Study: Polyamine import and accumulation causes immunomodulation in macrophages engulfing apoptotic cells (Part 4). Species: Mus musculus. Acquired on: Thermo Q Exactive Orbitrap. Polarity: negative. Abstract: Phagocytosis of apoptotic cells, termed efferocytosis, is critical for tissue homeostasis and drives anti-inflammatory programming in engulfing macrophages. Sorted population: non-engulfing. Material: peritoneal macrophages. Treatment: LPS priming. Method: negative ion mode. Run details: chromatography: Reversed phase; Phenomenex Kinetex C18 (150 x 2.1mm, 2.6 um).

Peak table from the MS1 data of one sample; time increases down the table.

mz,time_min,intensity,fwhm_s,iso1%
253.095,2.27,8.1e3,2,-
443.241,2.28,6.5e4,29,31
106.032,2.28,2.3e4,15,-
99.007,2.28,1.3e4,3,-
389.335,2.28,1.2e4,3,-
190.036,2.28,9.7e3,2,-
222.078,2.28,9.0e3,7,-
140.024,2.28,8.4e3,4,-
205.159,2.29,9.2e4,2,-
167.020,2.29,1.1e4,13,-
253.120,2.29,1.1e4,9,-
132.922,2.29,1.6e4,41,-
293.126,2.29,1.6e4,16,-
329.288,2.29,1.5e4,11,-
525.201,2.29,1.3e4,20,-
139.069,2.29,1.1e4,10,-
154.040,2.29,9.1e3,8,-
114.006,2.29,8.9e3,10,-
114.008,2.30,1.6e4,8,-
137.009,2.30,1.4e4,36,-
124.026,2.30,1.1e4,5,-
274.144,2.31,1.9e4,2,-
106.031,2.31,1.8e4,10,-
276.100,2.31,1.1e4,3,-
122.023,2.31,9.9e3,4,-
147.074,2.31,9.9e3,6,-
91.012,2.31,9.6e3,4,-
215.057,2.31,9.3e3,5,-
82.953,2.31,1.9e4,15,-
145.998,2.32,1.2e4,7,-
108.040,2.32,1.0e4,5,-
199.169,2.33,1.6e5,2,-
362.286,2.33,2.8e4,22,-
176.082,2.33,1.7e4,45,-
99.007,2.33,1.3e4,4,-
70.011,2.33,9.7e3,7,-
106.036,2.33,1.3e5,10,-
116.923,2.33,3.8e4,10,-
108.046,2.33,2.3e4,2,-
242.115,2.33,1.1e4,7,-
361.277,2.33,1.0e4,4,-
185.065,2.33,1.0e4,8,-
297.243,2.34,4.2e4,3,-
108.008,2.34,1.3e4,23,-
389.283,2.34,1.1e4,8,-
132.006,2.34,1.1e4,3,-
183.030,2.34,1.0e4,3,-
240.088,2.34,1.0e4,4,-
533.406,2.35,5.4e4,40,-
116.923,2.35,4.3e4,16,-
299.259,2.35,2.3e4,3,-
106.028,2.35,1.7e4,22,-
122.046,2.35,1.4e4,13,-
107.032,2.35,5.8e4,5,-
102.001,2.35,1.2e4,5,-
116.923,2.36,4.2e4,19,-
107.031,2.36,2.6e4,17,-
91.012,2.36,1.1e4,3,-
209.057,2.36,1.0e4,10,-
225.185,2.37,2.4e4,2,-
114.008,2.37,1.4e4,2,-
182.949,2.37,1.4e4,15,-
181.072,2.37,1.2e4,11,-
267.111,2.37,1.1e4,2,-
242.104,2.37,1.1e4,13,-
139.069,2.37,1.1e4,3,-
81.008,2.37,1.0e4,5,-
214.084,2.37,9.5e3,7,-
116.931,2.37,3.0e4,12,-
141.066,2.37,1.4e4,33,-
420.291,2.37,9.9e3,4,-
305.126,2.38,1.6e4,23,-
788.543,2.38,1.2e4,5,-
140.938,2.39,1.3e4,28,-
391.305,2.39,4.7e4,41,30
239.059,2.39,1.8e4,2,-
199.081,2.39,1.6e4,56,-
389.335,2.39,1.3e4,4,-
68.994,2.39,1.3e4,11,-
217.072,2.40,1.9e4,34,-
125.993,2.40,1.4e4,21,-
71.012,2.40,1.3e4,5,-
195.067,2.40,1.2e4,7,-
201.041,2.40,1.1e4,4,-
89.994,2.40,9.8e3,3,-
226.092,2.41,1.6e4,22,-
109.050,2.41,1.4e4,14,-
139.025,2.41,1.3e4,16,-
162.085,2.41,1.0e4,4,-
170.071,2.41,1.3e4,6,-
147.074,2.41,1.1e4,5,-
156.040,2.42,1.2e4,4,-
108.046,2.42,2.7e4,5,-
192.052,2.42,1.5e4,43,-
174.085,2.42,1.5e4,16,-
365.264,2.43,8.3e4,86,-
213.185,2.43,5.4e4,2,-
116.931,2.43,3.3e4,13,-
230.104,2.43,2.3e4,65,-
241.120,2.43,1.9e4,20,-
